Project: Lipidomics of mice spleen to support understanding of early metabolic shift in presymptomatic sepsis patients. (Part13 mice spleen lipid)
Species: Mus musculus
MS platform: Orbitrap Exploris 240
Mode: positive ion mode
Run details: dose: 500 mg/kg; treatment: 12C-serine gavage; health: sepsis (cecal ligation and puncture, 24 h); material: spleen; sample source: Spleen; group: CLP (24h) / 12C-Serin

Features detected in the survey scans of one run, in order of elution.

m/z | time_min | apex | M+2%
371.101 | 13.60 | 2.3e6 | -
415.037 | 13.60 | 1.7e6 | -
1132.301 | 13.61 | 5.9e6 | -
285.010 | 13.61 | 5.8e6 | -
429.089 | 13.61 | 4.4e6 | -
356.070 | 13.61 | 4.3e6 | -
1371.364 | 13.61 | 3.8e6 | 74
286.587 | 13.61 | 3.6e6 | -
287.086 | 13.61 | 2.8e6 | -
286.837 | 13.61 | 2.6e6 | -
1370.361 | 13.61 | 2.6e6 | -
1172.338 | 13.61 | 2.6e6 | -
227.451 | 13.61 | 2.5e6 | -
287.336 | 13.61 | 2.4e6 | -
286.827 | 13.61 | 2.4e6 | -
308.026 | 13.61 | 2.2e6 | -
281.051 | 13.61 | 1.9e6 | -
344.977 | 13.61 | 1.5e6 | -
268.978 | 13.63 | 6.4e6 | -
1147.543 | 13.63 | 5.8e6 | -
1173.340 | 13.63 | 4.3e6 | -
225.043 | 13.63 | 3.5e6 | -
357.067 | 13.63 | 2.6e6 | -
341.018 | 13.63 | 2.4e6 | -
445.120 | 13.63 | 2.2e6 | -
810.654 | 13.64 | 2.7e6 | -
816.648 | 13.65 | 4.1e6 | -
696.239 | 13.65 | 2.2e6 | -
892.219 | 13.65 | 1.3e6 | -
980.334 | 13.66 | 5.7e6 | 81
1119.224 | 13.66 | 4.6e6 | 52
818.194 | 13.66 | 4.1e6 | -
817.194 | 13.66 | 3.0e6 | -
1296.343 | 13.66 | 2.9e6 | -
998.289 | 13.66 | 2.5e6 | -
809.651 | 13.66 | 2.4e6 | -
890.233 | 13.66 | 2.1e6 | -
893.215 | 13.66 | 1.8e6 | -
972.302 | 13.66 | 1.4e6 | -
764.574 | 13.66 | 1.0e6 | -
1160.002 | 13.67 | 5.2e6 | -
586.541 | 13.67 | 5.1e6 | -
1162.281 | 13.67 | 4.6e6 | 104
1176.289 | 13.67 | 4.2e6 | 91
1000.287 | 13.67 | 2.2e6 | -
1141.208 | 13.67 | 1.6e6 | -
1025.362 | 13.67 | 1.1e6 | -
1123.220 | 13.67 | 7.8e5 | -
1161.266 | 13.67 | 6.5e5 | -
776.233 | 13.67 | 6.2e5 | -
551.503 | 13.68 | 4.2e6 | -
607.470 | 13.68 | 3.0e6 | -
1157.183 | 13.68 | 1.7e6 | -
463.131 | 13.68 | 4.9e5 | -
1132.273 | 13.69 | 6.5e6 | -
663.454 | 13.69 | 3.6e6 | -
651.533 | 13.69 | 1.5e6 | -
1084.343 | 13.69 | 1.5e6 | 106
646.577 | 13.69 | 1.4e6 | -
629.551 | 13.69 | 1.1e6 | -
1103.196 | 13.69 | 7.7e5 | -
665.461 | 13.69 | 5.1e5 | -
610.625 | 13.69 | 4.5e5 | -
1268.254 | 13.70 | 1.8e6 | -
842.664 | 13.70 | 1.8e6 | -
1414.224 | 13.70 | 1.8e6 | -
708.512 | 13.70 | 1.5e6 | -
1267.262 | 13.70 | 1.3e6 | -
1186.019 | 13.70 | 1.1e6 | -
1224.247 | 13.70 | 1.0e6 | -
1326.313 | 13.70 | 7.5e5 | -
1239.265 | 13.70 | 7.3e5 | -
633.485 | 13.71 | 2.8e6 | -
722.528 | 13.71 | 1.7e6 | -
1428.238 | 13.71 | 1.4e6 | -
1400.304 | 13.71 | 6.9e5 | -
1409.123 | 13.71 | 4.9e5 | -
756.590 | 13.71 | 4.9e5 | -
617.512 | 13.72 | 6.8e6 | -
782.606 | 13.72 | 1.3e6 | -
1115.352 | 13.72 | 1.2e6 | -
548.504 | 13.72 | 4.5e5 | -
1271.241 | 13.73 | 9.5e5 | -
777.233 | 13.73 | 5.9e5 | -
1160.264 | 13.73 | 4.9e5 | -
1119.342 | 13.73 | 4.8e5 | -
554.176 | 13.73 | 4.5e5 | -
950.324 | 13.74 | 3.4e6 | -
1339.189 | 13.74 | 3.2e6 | 76
683.501 | 13.74 | 3.2e6 | -
1324.172 | 13.74 | 2.7e6 | -
1338.189 | 13.74 | 2.4e6 | -
964.339 | 13.74 | 1.9e6 | -
978.353 | 13.74 | 1.5e6 | -
1026.283 | 13.74 | 1.0e6 | -
690.604 | 13.74 | 8.3e5 | -
1317.074 | 13.74 | 8.0e5 | -
704.619 | 13.74 | 7.8e5 | -
664.457 | 13.76 | 1.8e6 | -
892.679 | 13.76 | 1.7e6 | -
1114.356 | 13.76 | 1.3e6 | -
1044.222 | 13.76 | 1.1e6 | -
1255.197 | 13.76 | 6.3e5 | -
638.656 | 13.76 | 5.7e5 | -
1404.301 | 13.76 | 5.1e5 | -
1447.160 | 13.77 | 5.6e6 | 96
931.220 | 13.77 | 4.6e6 | 26
930.223 | 13.77 | 4.2e6 | -
945.199 | 13.77 | 3.9e6 | 77
1446.160 | 13.77 | 3.7e6 | -
929.222 | 13.77 | 3.5e6 | -
908.279 | 13.77 | 3.1e6 | 76
1208.286 | 13.77 | 2.6e6 | 97
693.567 | 13.77 | 1.5e6 | -
1116.350 | 13.77 | 1.4e6 | -
688.585 | 13.77 | 1.1e6 | -
866.663 | 13.77 | 1.0e6 | -
653.572 | 13.77 | 7.9e5 | -
1264.343 | 13.77 | 7.3e5 | 89
834.220 | 13.77 | 6.9e5 | -
1213.270 | 13.77 | 6.6e5 | -
1311.258 | 13.77 | 6.0e5 | -
565.566 | 13.77 | 5.9e5 | -
610.184 | 13.77 | 5.4e5 | -
889.233 | 13.78 | 7.0e6 | -
890.234 | 13.78 | 6.6e6 | 51
1132.274 | 13.78 | 6.3e6 | -
999.290 | 13.78 | 2.2e6 | -
1023.219 | 13.78 | 1.8e6 | -
688.612 | 13.78 | 1.6e6 | -
950.281 | 13.78 | 1.4e6 | -
1344.242 | 13.78 | 1.3e6 | -
848.272 | 13.78 | 1.2e6 | -
1101.211 | 13.78 | 6.7e5 | -
938.289 | 13.78 | 6.0e5 | -
1474.186 | 13.78 | 5.9e5 | 89
1243.171 | 13.79 | 5.0e6 | 11
638.572 | 13.79 | 4.4e6 | -
1268.197 | 13.79 | 2.4e6 | -
1024.219 | 13.79 | 2.0e6 | 72
817.194 | 13.79 | 1.9e6 | -
818.193 | 13.79 | 1.7e6 | 39
1043.225 | 13.79 | 1.3e6 | -
1042.226 | 13.79 | 1.2e6 | -
1464.209 | 13.79 | 8.3e5 | -
640.583 | 13.79 | 6.5e5 | -
304.300 | 13.79 | 4.7e5 | -
686.441 | 13.79 | 4.5e5 | -
1461.211 | 13.80 | 8.2e5 | -
1358.305 | 13.80 | 6.8e5 | 69
750.559 | 13.80 | 6.4e5 | -
1115.321 | 13.81 | 1.8e6 | -
1222.328 | 13.81 | 1.5e6 | 105
1088.285 | 13.81 | 1.2e6 | -
1086.282 | 13.81 | 1.0e6 | -
288.922 | 13.81 | 5.6e5 | -
1346.238 | 13.82 | 1.5e6 | 67
1197.138 | 13.82 | 1.0e6 | -
642.580 | 13.82 | 9.2e5 | -
1100.300 | 13.82 | 7.6e5 | -
1371.163 | 13.83 | 2.8e6 | 87
1428.228 | 13.83 | 2.6e6 | 55
620.598 | 13.83 | 2.6e6 | -
1109.400 | 13.83 | 1.9e6 | 62
868.680 | 13.83 | 1.6e6 | -
1426.225 | 13.83 | 1.6e6 | -
1177.280 | 13.83 | 1.5e6 | -
1206.324 | 13.83 | 1.4e6 | -
576.571 | 13.83 | 1.1e6 | -
616.564 | 13.83 | 8.0e5 | -
774.600 | 13.83 | 7.9e5 | -
1463.212 | 13.83 | 7.9e5 | -
777.234 | 13.83 | 4.4e5 | -
1204.239 | 13.84 | 5.8e6 | 81
1218.256 | 13.84 | 3.9e6 | -
1142.221 | 13.84 | 3.2e6 | 102
594.582 | 13.84 | 2.0e6 | -
1370.164 | 13.84 | 2.0e6 | -
1262.192 | 13.84 | 1.5e6 | -
1108.398 | 13.84 | 1.5e6 | -
1372.360 | 13.84 | 1.4e6 | -
696.240 | 13.84 | 1.1e6 | -
602.588 | 13.84 | 8.2e5 | -
1083.184 | 13.84 | 8.0e5 | 58
703.215 | 13.84 | 7.2e5 | -
1306.253 | 13.84 | 6.2e5 | -
1252.199 | 13.84 | 4.8e5 | -
815.700 | 13.85 | 7.0e6 | 16
1278.223 | 13.85 | 5.9e6 | -
1219.256 | 13.85 | 4.8e6 | 73
1258.106 | 13.85 | 3.0e6 | 94
1158.363 | 13.85 | 2.8e6 | 99
1116.347 | 13.85 | 2.6e6 | -
1257.107 | 13.85 | 2.2e6 | -
792.670 | 13.85 | 2.2e6 | -
1040.251 | 13.85 | 2.1e6 | -
1104.317 | 13.85 | 2.0e6 | 34
1244.139 | 13.85 | 2.0e6 | 55
1263.193 | 13.85 | 1.9e6 | -
1039.249 | 13.85 | 1.7e6 | -
848.638 | 13.85 | 1.3e6 | 51
1202.227 | 13.85 | 1.1e6 | -
697.240 | 13.85 | 1.0e6 | -
1307.257 | 13.85 | 1.0e6 | -
950.200 | 13.85 | 9.3e5 | -
1120.327 | 13.85 | 7.2e5 | -
1161.181 | 13.85 | 6.2e5 | -
1102.202 | 13.85 | 5.2e5 | -
554.176 | 13.85 | 4.6e5 | -
1271.257 | 13.86 | 2.2e6 | 33
639.575 | 13.86 | 1.9e6 | -
664.588 | 13.86 | 9.9e5 | -
1247.288 | 13.86 | 7.1e5 | 84
1177.545 | 13.86 | 5.2e5 | -
1267.270 | 13.87 | 5.9e6 | -
1444.381 | 13.87 | 5.7e6 | -
806.648 | 13.87 | 3.9e6 | -
643.528 | 13.87 | 1.9e6 | -
789.684 | 13.87 | 1.5e6 | -
1322.328 | 13.87 | 1.2e6 | -
739.552 | 13.87 | 7.6e5 | -
766.656 | 13.87 | 6.9e5 | -
1054.220 | 13.89 | 4.0e6 | 74
1069.241 | 13.89 | 3.0e6 | -
1068.240 | 13.89 | 2.6e6 | -
1209.275 | 13.89 | 1.9e6 | -
1052.209 | 13.89 | 1.2e6 | -
1283.302 | 13.89 | 1.0e6 | -
1072.228 | 13.89 | 9.9e5 | -
1334.220 | 13.89 | 7.9e5 | -
1140.206 | 13.89 | 7.5e5 | -
1478.243 | 13.89 | 5.8e5 | -
1122.227 | 13.89 | 5.1e5 | -
698.255 | 13.90 | 6.6e6 | 50
1284.273 | 13.90 | 3.1e6 | -
1115.361 | 13.90 | 1.9e6 | -
1342.335 | 13.90 | 1.9e6 | 45
1324.322 | 13.90 | 1.9e6 | 62
1355.257 | 13.90 | 9.6e5 | -
1289.270 | 13.90 | 8.5e5 | -
719.702 | 13.91 | 4.5e6 | -
628.603 | 13.91 | 4.5e6 | -
1340.337 | 13.91 | 1.5e6 | -
1187.306 | 13.93 | 6.6e6 | -
1261.374 | 13.93 | 5.6e6 | -
1087.325 | 13.93 | 3.0e6 | -
429.089 | 13.93 | 2.6e6 | -
305.092 | 13.93 | 2.4e6 | -
225.043 | 13.93 | 2.3e6 | -
1288.269 | 13.93 | 1.9e6 | -
227.449 | 13.93 | 1.8e6 | -
305.081 | 13.93 | 1.6e6 | -
203.086 | 13.94 | 6.9e6 | -
299.062 | 13.94 | 5.3e6 | -
1185.312 | 13.94 | 4.5e6 | -
1247.359 | 13.94 | 4.2e6 | -
1310.195 | 13.94 | 4.2e6 | -
285.010 | 13.94 | 3.9e6 | -
1224.493 | 13.94 | 3.2e6 | -
1366.260 | 13.94 | 3.2e6 | -
1205.325 | 13.94 | 3.1e6 | -
305.342 | 13.94 | 2.5e6 | -
305.591 | 13.94 | 2.4e6 | -
305.841 | 13.94 | 2.2e6 | -
1370.364 | 13.94 | 1.7e6 | -
445.120 | 13.94 | 1.5e6 | -
801.685 | 13.95 | 5.8e6 | -
1172.307 | 13.95 | 5.8e6 | 97
1176.299 | 13.95 | 5.5e6 | 53
1189.305 | 13.95 | 4.0e6 | -
268.978 | 13.95 | 3.9e6 | -
1118.329 | 13.95 | 1.9e6 | -
357.068 | 13.95 | 1.2e6 | -
628.195 | 13.95 | 1.2e6 | -
1163.285 | 13.96 | 2.4e6 | 71
1282.311 | 13.96 | 2.0e6 | -
964.253 | 13.97 | 5.2e6 | 39
1285.273 | 13.97 | 3.5e6 | -
356.070 | 13.97 | 2.1e6 | -
1082.379 | 13.98 | 6.2e6 | 78
963.249 | 13.98 | 4.8e6 | -
982.295 | 13.98 | 4.4e6 | 82
1280.223 | 13.98 | 3.9e6 | -
1081.362 | 13.98 | 2.3e6 | -
1264.203 | 13.98 | 2.3e6 | -
1067.349 | 13.98 | 2.0e6 | -
1112.339 | 13.99 | 6.9e6 | 108
1442.257 | 13.99 | 6.9e6 | -
936.305 | 13.99 | 3.2e6 | 91
564.644 | 13.99 | 2.7e6 | -
1278.221 | 13.99 | 2.1e6 | -
1001.289 | 13.99 | 1.9e6 | -
1341.337 | 13.99 | 1.8e6 | -
1374.359 | 13.99 | 1.6e6 | -
1027.312 | 13.99 | 1.3e6 | -
1328.309 | 13.99 | 1.3e6 | -
1323.324 | 14.00 | 6.4e6 | 70
1322.324 | 14.00 | 4.7e6 | -
1308.293 | 14.00 | 2.1e6 | 90
1371.268 | 14.00 | 1.5e6 | -
1430.239 | 14.00 | 1.1e6 | -
1415.222 | 14.00 | 9.8e5 | -
1448.159 | 14.00 | 9.3e5 | -
1116.341 | 14.02 | 5.1e6 | -
1286.271 | 14.02 | 4.2e6 | -
1073.308 | 14.02 | 3.5e6 | -
1210.283 | 14.02 | 2.2e6 | -
744.242 | 14.02 | 1.8e6 | 59
1252.222 | 14.02 | 1.8e6 | 67
1159.364 | 14.02 | 1.7e6 | 42
1158.365 | 14.02 | 1.3e6 | -
802.286 | 14.02 | 1.2e6 | -
808.621 | 14.02 | 8.6e5 | -
638.656 | 14.02 | 7.6e5 | -
967.319 | 14.03 | 2.6e6 | 47
1178.384 | 14.03 | 1.7e6 | -
1140.733 | 14.03 | 1.4e6 | -
1178.350 | 14.03 | 9.2e5 | -
297.082 | 14.03 | 7.2e5 | -
1080.239 | 14.04 | 3.9e6 | 55
1207.304 | 14.04 | 2.6e6 | -
1198.139 | 14.04 | 2.6e6 | 63
1372.362 | 14.04 | 2.4e6 | -
1095.216 | 14.04 | 2.3e6 | -
1079.234 | 14.04 | 2.3e6 | -
1202.226 | 14.04 | 2.2e6 | -
1197.139 | 14.04 | 2.1e6 | -
1178.035 | 14.04 | 1.7e6 | -
950.197 | 14.04 | 1.5e6 | 53
1177.037 | 14.04 | 1.3e6 | -
1178.069 | 14.04 | 1.3e6 | -
949.200 | 14.04 | 1.2e6 | -
1248.286 | 14.04 | 1.1e6 | -
877.267 | 14.04 | 1.1e6 | -
1281.313 | 14.04 | 1.0e6 | -
878.268 | 14.04 | 9.5e5 | -
776.652 | 14.04 | 8.3e5 | -
1202.139 | 14.04 | 7.0e5 | -
1432.233 | 14.04 | 6.4e5 | -
610.184 | 14.04 | 5.1e5 | -
1161.186 | 14.05 | 2.8e6 | 44
1160.186 | 14.05 | 2.4e6 | -
1159.184 | 14.05 | 1.8e6 | -
1371.363 | 14.05 | 1.6e6 | -
1039.250 | 14.05 | 1.6e6 | -
1041.255 | 14.05 | 1.2e6 | -
876.269 | 14.05 | 1.1e6 | -
666.687 | 14.05 | 1.1e6 | -
1190.378 | 14.05 | 9.6e5 | -
1402.243 | 14.05 | 8.0e5 | -
1274.253 | 14.05 | 4.5e5 | -
698.254 | 14.05 | 4.4e5 | -
1102.318 | 14.06 | 4.1e6 | 105
680.481 | 14.06 | 2.5e6 | -
1347.241 | 14.06 | 6.4e5 | -
966.226 | 14.07 | 5.3e6 | 78
1228.298 | 14.07 | 2.2e6 | -
1480.242 | 14.07 | 1.9e6 | 43
708.512 | 14.07 | 1.4e6 | -
722.528 | 14.07 | 1.4e6 | -
593.598 | 14.07 | 1.2e6 | -
1023.289 | 14.07 | 8.4e5 | -
878.700 | 14.07 | 8.2e5 | -
1132.277 | 14.07 | 7.8e5 | -
1447.158 | 14.07 | 6.0e5 | -
1001.288 | 14.08 | 1.7e6 | -
1080.290 | 14.08 | 1.1e6 | -
1026.283 | 14.08 | 1.0e6 | 77
1133.275 | 14.08 | 9.8e5 | -
963.251 | 14.08 | 7.0e5 | -
1230.302 | 14.08 | 5.8e5 | -
965.253 | 14.08 | 5.4e5 | -
1359.255 | 14.08 | 5.4e5 | -
1461.213 | 14.09 | 4.8e5 | -
1140.211 | 14.10 | 1.0e6 | -
1142.196 | 14.10 | 8.9e5 | -
648.594 | 14.10 | 5.7e5 | -
1144.273 | 14.11 | 6.7e6 | -
1158.289 | 14.11 | 6.6e6 | 106
1251.227 | 14.11 | 3.9e6 | 66
1250.225 | 14.11 | 2.6e6 | -
1137.172 | 14.11 | 1.9e6 | 77
1101.217 | 14.11 | 1.6e6 | 46
1417.289 | 14.11 | 1.6e6 | -
1212.279 | 14.11 | 1.5e6 | -
1299.346 | 14.11 | 1.3e6 | -
1011.253 | 14.11 | 1.1e6 | 44
1010.253 | 14.11 | 1.1e6 | -
1156.185 | 14.11 | 1.0e6 | 54
1296.352 | 14.11 | 1.0e6 | -
1100.220 | 14.11 | 9.6e5 | -
1462.213 | 14.11 | 7.2e5 | -
1117.409 | 14.11 | 7.0e5 | -
1196.314 | 14.11 | 6.9e5 | -
300.145 | 14.11 | 5.6e5 | -
1010.169 | 14.11 | 5.1e5 | -
1190.310 | 14.13 | 5.2e6 | -
1262.357 | 14.13 | 2.9e6 | -
982.251 | 14.13 | 2.4e6 | 96
1143.267 | 14.13 | 1.6e6 | -
